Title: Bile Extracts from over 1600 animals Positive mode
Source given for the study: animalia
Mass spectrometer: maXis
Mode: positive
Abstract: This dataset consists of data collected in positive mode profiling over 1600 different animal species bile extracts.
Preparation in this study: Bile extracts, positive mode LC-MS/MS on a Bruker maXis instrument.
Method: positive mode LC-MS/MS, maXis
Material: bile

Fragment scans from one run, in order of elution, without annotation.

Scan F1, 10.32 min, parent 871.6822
m/e	Height
117.084	0.04
135.003	0.12
146.984	0.14
158.961	0.13
216.922	0.06
226.952	0.21
227.952	0.04
270.980	0.12
283.250	0.04
294.918	0.06
336.920	0.05
362.868	0.04
362.921	0.05
365.123	0.06
380.917	0.05
404.899	0.04
472.901	0.04
486.289	0.04
601.540	0.04
603.430	0.04
606.496	0.04
627.516	0.06
749.505	0.06
751.541	0.07
868.690	0.04
869.644	0.05
871.686	1.00

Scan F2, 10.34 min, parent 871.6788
m/e	Height
146.977	0.20
158.967	0.08
161.040	0.06
165.052	0.05
200.916	0.05
200.950	0.15
206.124	0.06
226.947	0.41
227.949	0.09
256.922	0.05
260.939	0.05
270.975	0.20
294.946	0.10
333.998	0.06
362.916	0.11
394.881	0.06
404.924	0.05
627.526	0.05
677.522	0.05
807.573	0.05
868.694	0.05
869.603	0.06
871.683	1.00

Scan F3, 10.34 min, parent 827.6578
m/e	Height
134.997	0.06
147.978	0.04
158.962	0.15
175.028	0.06
216.925	0.47
218.920	0.06
226.950	0.62
227.957	0.09
230.222	0.04
270.963	0.05
284.910	0.05
294.935	0.04
307.161	0.05
349.073	0.04
352.859	0.04
352.893	0.19
362.934	0.06
368.897	0.05
373.202	0.04
420.887	0.11
443.078	0.04
485.277	0.04
488.871	0.05
623.519	0.05
643.495	0.04
755.536	0.05
825.686	0.05
827.654	1.00

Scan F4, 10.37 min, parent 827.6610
m/e	Height
158.959	0.14
163.003	0.05
176.075	0.06
184.062	0.06
211.164	0.05
216.925	0.23
218.927	0.05
226.909	0.09
226.948	0.57
244.959	0.04
270.980	0.07
277.106	0.04
280.901	0.04
294.928	0.06
352.889	0.10
354.878	0.09
362.920	0.06
420.875	0.10
488.864	0.05
556.859	0.04
617.535	0.05
689.538	0.04
756.552	0.05
824.590	0.06
825.588	0.07
825.652	0.06
827.658	1.00

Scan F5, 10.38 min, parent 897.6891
m/e	Height
135.000	0.11
158.963	0.28
216.921	0.33
218.919	0.14
226.885	0.05
226.953	0.87
270.984	0.05
278.182	0.06
294.909	0.09
294.948	0.12
335.003	0.05
352.896	0.15
354.901	0.11
362.925	0.22
420.881	0.19
422.023	0.06
430.908	0.07
488.854	0.10
498.897	0.08
566.013	0.07
627.348	0.06
719.546	0.06
752.520	0.09
827.659	0.09
832.679	0.09
895.648	0.08
897.701	1.00

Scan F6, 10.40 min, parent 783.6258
m/e	Height
134.982	0.04
146.982	0.46
164.990	0.04
184.032	0.08
184.073	0.28
200.949	0.07
216.922	0.04
220.200	0.04
226.954	0.30
295.935	0.04
312.027	0.07
362.932	0.06
373.216	0.06
374.920	0.07
378.923	0.04
404.925	0.04
425.034	0.04
445.103	0.04
495.267	0.04
511.410	0.04
577.516	0.13
599.490	0.10
600.490	0.04
645.548	0.05
723.498	0.15
724.512	0.04
781.573	0.04
783.626	1.00

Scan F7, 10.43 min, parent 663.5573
m/e	Height
135.001	0.06
158.963	0.11
200.950	0.09
213.101	0.05
226.951	0.18
237.111	0.04
265.163	0.04
267.118	0.06
311.301	0.27
312.279	0.04
323.997	0.04
325.025	0.04
548.564	0.04
549.460	0.06
599.540	0.04
660.620	0.05
661.459	0.04
661.537	0.10
663.554	1.00

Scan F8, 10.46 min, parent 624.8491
m/e	Height
135.002	0.06
158.964	0.17
161.014	0.04
216.923	0.48
218.915	0.13
226.951	0.37
246.997	0.05
287.167	0.04
295.092	0.05
298.264	0.05
299.129	0.05
315.128	0.06
333.957	0.04
341.201	0.05
351.959	0.07
413.978	0.06
455.988	0.05
477.979	0.09
538.494	0.05
539.989	0.17
558.011	0.05
621.868	0.08
622.035	1.00
623.022	0.18

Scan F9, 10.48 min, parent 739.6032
m/e	Height
135.000	0.07
158.967	0.06
167.057	0.03
226.953	0.13
233.070	0.03
260.912	0.03
268.954	0.03
329.922	0.03
401.213	0.04
503.409	0.03
617.464	0.03
617.509	0.03
737.319	0.03
737.585	0.05
739.606	1.00

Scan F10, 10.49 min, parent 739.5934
m/e	Height
135.000	0.64
158.965	1.00
175.003	0.27
216.930	0.29
226.943	0.92
243.944	0.30
261.091	0.25
270.956	0.35
270.976	0.39
296.980	0.29
401.229	0.87
408.896	0.25
410.989	0.25
426.206	0.35
431.409	0.29
617.492	0.48
668.452	0.26
669.587	0.26
670.519	0.26
736.499	0.25
736.564	0.33
737.443	0.31
737.595	0.32

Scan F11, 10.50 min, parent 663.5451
m/e	Height
158.960	0.11
200.956	0.06
216.927	0.06
226.922	0.05
226.945	0.12
266.993	0.05
267.075	0.05
295.146	0.05
303.053	0.05
311.289	0.39
321.148	0.05
392.912	0.05
485.355	0.06
595.431	0.05
660.557	0.06
661.439	0.05
661.511	0.05
663.546	1.00

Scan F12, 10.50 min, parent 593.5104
m/e	Height
135.009	0.11
158.965	0.07
192.913	0.04
200.958	0.05
226.958	0.07
282.273	0.05
310.322	0.04
590.563	0.06
591.416	0.07
591.519	0.06
593.506	1.00

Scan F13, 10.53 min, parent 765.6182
m/e	Height
134.992	0.06
158.954	0.07
184.076	0.07
188.971	0.04
211.051	0.04
216.900	0.05
218.917	0.15
226.923	0.07
226.951	0.32
227.960	0.04
270.971	0.05
283.076	0.05
301.033	0.04
359.156	0.05
359.225	0.08
369.196	0.05
427.210	0.07
455.139	0.04
457.277	0.04
537.843	0.04
633.447	0.04
698.559	0.05
765.613	1.00

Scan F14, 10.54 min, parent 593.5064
m/e	Height
109.105	0.04
135.006	0.10
158.965	0.05
176.068	0.05
186.999	0.04
200.952	0.05
226.945	0.05
252.961	0.07
270.985	0.06
282.281	0.06
284.262	0.04
309.323	0.08
311.324	0.04
317.212	0.05
590.603	0.08
591.505	0.05
591.580	0.06
593.510	1.00

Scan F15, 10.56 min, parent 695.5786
m/e	Height
135.000	0.05
158.962	0.07
161.129	0.03
216.920	0.19
218.884	0.03
218.917	0.13
223.101	0.03
226.951	0.34
233.081	0.08
237.060	0.03
243.941	0.04
252.964	0.03
270.936	0.03
270.987	0.03
308.308	0.03
327.218	0.03
339.321	0.03
352.887	0.05
359.215	0.03
390.245	0.03
422.849	0.04
557.466	0.03
577.408	0.04
628.454	0.03
629.449	0.05
692.510	0.03
693.483	0.04
695.580	1.00

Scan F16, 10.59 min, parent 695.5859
m/e	Height
105.076	0.04
158.950	0.03
158.970	0.08
162.045	0.05
200.957	0.04
216.848	0.03
216.924	0.16
218.922	0.05
226.912	0.04
226.952	0.36
233.076	0.40
234.086	0.04
256.040	0.03
286.038	0.03
297.141	0.04
356.080	0.04
365.107	0.03
422.031	0.03
559.494	0.03
629.459	0.49
630.444	0.12
692.572	0.04
693.532	0.04
695.587	1.00

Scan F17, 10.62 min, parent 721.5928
m/e	Height
135.003	0.11
158.966	0.05
162.054	0.04
175.044	0.06
176.058	0.05
200.950	0.07
216.894	0.03
226.946	0.18
237.107	0.04
241.078	0.04
243.935	0.06
270.974	0.07
301.115	0.03
312.022	0.05
312.061	0.06
314.952	0.03
351.135	0.04
353.226	0.41
354.203	0.07
354.236	0.07
587.541	0.13
588.526	0.04
685.439	0.04
718.599	0.04
719.428	0.04
719.511	0.03
719.583	0.14
721.595	1.00

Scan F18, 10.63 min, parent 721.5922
m/e	Height
135.002	0.05
158.962	0.04
175.043	0.03
200.948	0.04
210.982	0.03
216.925	0.04
226.878	0.03
226.949	0.16
243.941	0.05
244.983	0.03
311.131	0.04
312.038	0.05
353.228	0.35
354.231	0.09
381.085	0.03
382.995	0.04
392.944	0.03
587.556	0.08
588.555	0.04
685.393	0.03
718.557	0.03
718.602	0.04
719.544	0.08
719.676	0.03
721.592	1.00

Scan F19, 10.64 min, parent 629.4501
m/e	Height
134.996	0.04
144.852	0.05
158.969	0.05
163.141	0.06
173.128	0.04
218.924	0.09
226.956	0.09
233.077	1.00
234.067	0.10
249.109	0.04
315.187	0.04
397.388	0.05
426.961	0.04
626.571	0.05
627.553	0.06

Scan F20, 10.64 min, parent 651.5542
m/e	Height
134.997	0.06
158.965	0.06
174.015	0.04
176.064	0.11
202.980	0.04
226.951	0.12
255.127	0.10
256.953	0.05
264.217	0.04
264.269	0.12
270.979	0.05
312.036	0.05
312.928	0.05
315.192	0.06
343.184	0.04
365.159	0.05
527.159	0.04
648.587	0.04
649.378	0.06
651.553	1.00

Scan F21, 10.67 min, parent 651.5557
m/e	Height
107.964	0.04
158.960	0.10
175.954	0.04
176.071	0.09
200.953	0.07
226.950	0.14
242.922	0.03
243.984	0.03
265.270	0.04
270.982	0.10
282.274	0.05
312.040	0.08
343.236	0.05
648.530	0.03
651.558	1.00

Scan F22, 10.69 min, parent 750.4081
m/e	Height
135.004	0.07
226.949	0.10
270.975	0.05
709.237	0.08
709.382	1.00
710.378	0.37
711.249	0.05
711.381	0.37
712.375	0.21
713.357	0.05
713.398	0.04

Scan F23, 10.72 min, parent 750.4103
m/e	Height
135.004	0.04
158.962	0.04
184.068	0.05
226.952	0.14
270.973	0.09
276.951	0.05
312.025	0.05
693.348	0.05
709.379	1.00
710.313	0.11
710.381	0.36
711.242	0.06
711.375	0.46
712.386	0.20
748.649	0.04

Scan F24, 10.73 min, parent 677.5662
m/e	Height
134.012	0.05
135.005	0.25
136.003	0.04
200.953	0.25
202.990	0.05
226.949	0.13
268.961	0.06
270.975	0.35
271.982	0.04
336.928	0.06
340.951	0.06
360.310	0.05
415.182	0.04
474.943	0.04
573.485	0.05
674.572	0.05
675.568	0.07
677.573	1.00

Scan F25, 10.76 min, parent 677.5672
m/e	Height
134.005	0.04
135.003	0.31
158.964	0.06
200.950	0.22
202.993	0.08
226.918	0.05
226.951	0.14
268.974	0.04
269.985	0.05
270.979	0.39
275.182	0.04
336.923	0.05
338.953	0.04
365.135	0.07
611.516	0.06
675.560	0.06
675.597	0.07
677.566	1.00

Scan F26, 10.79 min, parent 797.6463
m/e	Height
146.981	0.10
158.965	0.11
176.041	0.05
184.068	0.10
218.919	0.08
226.950	0.28
264.272	0.05
324.855	0.06
380.182	0.06
525.222	0.05
528.308	0.05
597.466	0.06
770.852	0.05
795.575	0.05
795.643	0.07
795.681	0.06
797.653	1.00

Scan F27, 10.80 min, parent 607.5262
m/e	Height
132.988	0.07
134.022	0.06
135.003	0.49
158.963	0.10
200.950	0.56
210.104	0.07
225.053	0.05
226.934	0.11
226.954	0.18
270.983	0.20
283.263	0.28
310.308	0.06
604.521	0.10
607.527	1.00

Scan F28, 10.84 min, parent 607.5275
m/e	Height
132.989	0.07
134.016	0.08
135.004	0.24
158.965	0.12
186.969	0.05
200.946	0.30
210.055	0.05
210.109	0.09
224.117	0.05
226.950	0.13
270.980	0.21
283.263	0.23
336.915	0.08
605.416	0.07
605.460	0.06
607.521	1.00

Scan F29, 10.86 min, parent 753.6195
m/e	Height
134.937	0.08
158.967	0.18
198.124	0.06
216.934	0.08
223.097	0.06
226.952	0.32
232.074	0.06
294.948	0.07
299.144	0.07
343.217	0.07
365.138	0.06
689.615	0.06
709.353	0.05
709.392	0.12
711.376	0.16
712.338	0.07
753.621	1.00

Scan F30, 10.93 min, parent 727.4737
m/e	Height
175.027	0.18
184.077	0.21
218.911	0.23
226.951	0.76
270.972	0.26
322.982	0.28
329.147	0.18
417.259	0.38
543.477	0.28
593.470	0.21
595.434	0.21
658.585	0.23
662.599	0.28
685.367	0.38
685.445	1.00
685.591	0.19
686.460	0.44
724.562	0.28
724.636	0.20
725.545	0.35

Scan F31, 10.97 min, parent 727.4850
m/e	Height
135.000	0.11
146.998	0.07
174.997	0.05
200.958	0.05
218.939	0.05
226.948	0.21
227.959	0.05
255.046	0.05
284.949	0.07
315.192	0.05
662.578	0.05
662.626	0.08
685.443	0.32
686.369	0.07
686.444	0.15
698.507	0.06
723.496	0.05
725.606	0.07
727.484	1.00

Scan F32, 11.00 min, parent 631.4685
m/e	Height
134.992	0.06
156.987	0.05
158.964	0.48
226.950	1.00
233.076	0.95
234.079	0.14
236.147	0.04
270.993	0.04
294.932	0.06
590.435	0.04
629.505	0.08
629.599	0.05
631.464	0.58

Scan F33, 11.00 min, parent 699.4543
m/e	Height
158.923	0.05
158.963	0.28
226.951	1.00
233.035	0.05
233.076	0.36
234.086	0.09
294.943	0.06
362.921	0.07
631.348	0.04
631.461	0.36
632.466	0.18
633.463	0.06
697.565	0.07

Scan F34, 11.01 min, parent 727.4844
m/e	Height
135.001	0.08
158.967	0.06
190.046	0.05
200.951	0.05
217.946	0.04
226.946	0.18
227.961	0.06
235.117	0.05
262.260	0.04
270.983	0.09
284.988	0.05
320.945	0.07
321.156	0.05
351.212	0.05
415.236	0.05
641.373	0.05
656.596	0.04
661.601	0.07
685.430	0.27
686.447	0.10
725.577	0.09
725.651	0.05
727.482	1.00

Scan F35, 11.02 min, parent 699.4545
m/e	Height
158.965	0.50
162.035	0.04
162.989	0.04
176.069	0.05
226.949	1.00
233.068	0.27
234.081	0.05
247.088	0.04
264.122	0.04
270.966	0.05
294.941	0.18
358.003	0.08
362.931	0.08
365.134	0.05
562.510	0.04
631.461	0.34
632.469	0.17
697.552	0.08

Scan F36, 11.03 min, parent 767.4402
m/e	Height
135.009	0.05
158.961	0.14
226.950	1.00
233.072	0.15
243.943	0.05
294.922	0.05
362.924	0.13
430.913	0.06
536.289	0.04
631.442	0.14
632.437	0.08
632.493	0.05
727.486	0.07

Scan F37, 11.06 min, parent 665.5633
m/e	Height
135.002	0.11
158.941	0.07
158.958	0.15
162.014	0.05
176.061	0.05
226.951	0.32
255.132	0.05
256.904	0.08
267.169	0.05
270.978	0.06
283.266	0.11
309.277	0.06
311.246	0.16
311.291	0.55
312.291	0.12
313.296	0.06
324.872	0.06
325.205	0.06
422.392	0.05
663.513	0.07
665.570	1.00

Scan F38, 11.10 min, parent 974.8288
m/e	Height
146.987	0.08
158.967	0.18
176.069	0.05
200.959	0.05
226.951	1.00
270.963	0.09
294.937	0.20
298.017	0.05
312.032	0.05
328.938	0.05
362.875	0.09
362.929	0.36
420.891	0.07
430.911	0.39
434.983	0.05
498.864	0.07
498.904	0.08
566.849	0.05
566.900	0.10
702.814	0.05

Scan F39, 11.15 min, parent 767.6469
m/e	Height
134.999	0.06
158.948	0.08
158.970	0.25
226.950	1.00
227.956	0.06
294.934	0.11
362.885	0.04
362.924	0.18
430.914	0.05
767.638	0.52

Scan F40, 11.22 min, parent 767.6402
m/e	Height
158.960	0.23
226.949	1.00
294.937	0.11
362.914	0.14
430.913	0.05
765.578	0.05
767.638	0.30

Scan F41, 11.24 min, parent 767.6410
m/e	Height
158.945	0.10
158.965	0.19
176.067	0.05
226.949	1.00
227.934	0.04
294.933	0.09
362.930	0.14
767.641	0.31

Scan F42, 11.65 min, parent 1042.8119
m/e	Height
134.998	0.13
146.979	0.06
158.963	0.11
200.952	0.07
226.950	1.00
227.950	0.06
294.893	0.07
294.931	0.07
352.899	0.08
362.848	0.08
362.924	0.60
363.927	0.08
408.967	0.07
410.864	0.05
430.830	0.12
430.911	0.52
431.915	0.09
496.971	0.07
498.895	0.32
511.964	0.06
566.804	0.07
566.868	0.11
566.903	0.14
634.800	0.06
634.849	0.06
640.052	0.05
702.875	0.12
770.844	0.06

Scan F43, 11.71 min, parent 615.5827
m/e	Height
95.088	0.04
135.006	0.08
226.959	0.06
272.973	0.08
276.928	0.06
480.978	0.05
613.554	0.04
615.576	1.00

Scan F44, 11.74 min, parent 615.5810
m/e	Height
135.004	0.07
136.003	0.07
158.965	0.08
226.946	0.08
312.276	0.04
615.573	1.00

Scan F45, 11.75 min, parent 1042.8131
m/e	Height
108.991	0.08
135.004	0.08
158.020	0.06
158.964	0.25
226.955	1.00
243.945	0.06
270.978	0.10
294.881	0.06
294.946	0.12
298.032	0.06
338.985	0.06
349.006	0.05
362.922	0.61
363.917	0.06
372.913	0.05
430.815	0.06
430.910	0.69
431.928	0.06
432.890	0.09
490.953	0.09
498.892	0.24
566.881	0.18
567.882	0.06
567.923	0.06
634.873	0.08
770.826	0.09
810.591	0.12
811.591	0.07

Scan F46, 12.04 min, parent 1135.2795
m/e	Height
167.047	0.06
226.955	0.39
270.982	0.06
294.934	0.10
296.109	0.06
299.051	0.05
302.060	0.05
355.050	0.07
356.074	0.08
362.930	0.12
365.113	0.06
404.870	0.06
430.096	0.08
430.918	0.13
437.192	0.06
497.111	0.05
498.884	0.06
692.836	0.06
810.556	0.08
810.599	0.13
811.558	0.06
811.597	0.07
1133.280	0.70
1135.279	1.00

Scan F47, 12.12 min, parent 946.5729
m/e	Height
135.003	0.08
146.982	0.61
158.957	0.12
164.991	0.13
200.949	0.10
216.934	0.09
226.949	0.24
270.976	0.09
336.918	0.15
342.870	0.07
362.929	0.15
404.921	0.08
406.955	0.07
430.890	0.09
605.551	0.11
606.558	0.08
627.460	0.11
627.530	0.33
628.542	0.14
749.510	0.14
751.421	0.08
751.520	0.38
752.520	0.26
810.488	0.14
810.602	1.00
811.595	0.60
812.572	0.13
812.617	0.15

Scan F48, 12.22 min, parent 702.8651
m/e	Height
158.963	0.19
184.074	0.10
226.950	1.00
294.938	0.05
362.926	0.12
430.910	0.04

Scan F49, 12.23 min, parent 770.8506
m/e	Height
158.964	0.15
184.073	0.04
226.951	1.00
294.938	0.05
362.924	0.16
430.908	0.09

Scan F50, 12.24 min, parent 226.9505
m/e	Height
107.062	0.05
117.967	0.04
144.972	0.04
155.073	0.04
162.993	1.00
163.996	0.12
164.990	0.46
172.990	0.13
174.980	0.05

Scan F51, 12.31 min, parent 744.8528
m/e	Height
158.963	0.06
184.072	0.09
200.901	0.04
200.952	1.00
226.951	0.32
268.955	0.04
280.895	0.05
294.955	0.05
326.905	0.04
336.872	0.04
336.919	0.31
378.921	0.05
404.913	0.09
437.172	0.06
472.884	0.05
566.884	0.05
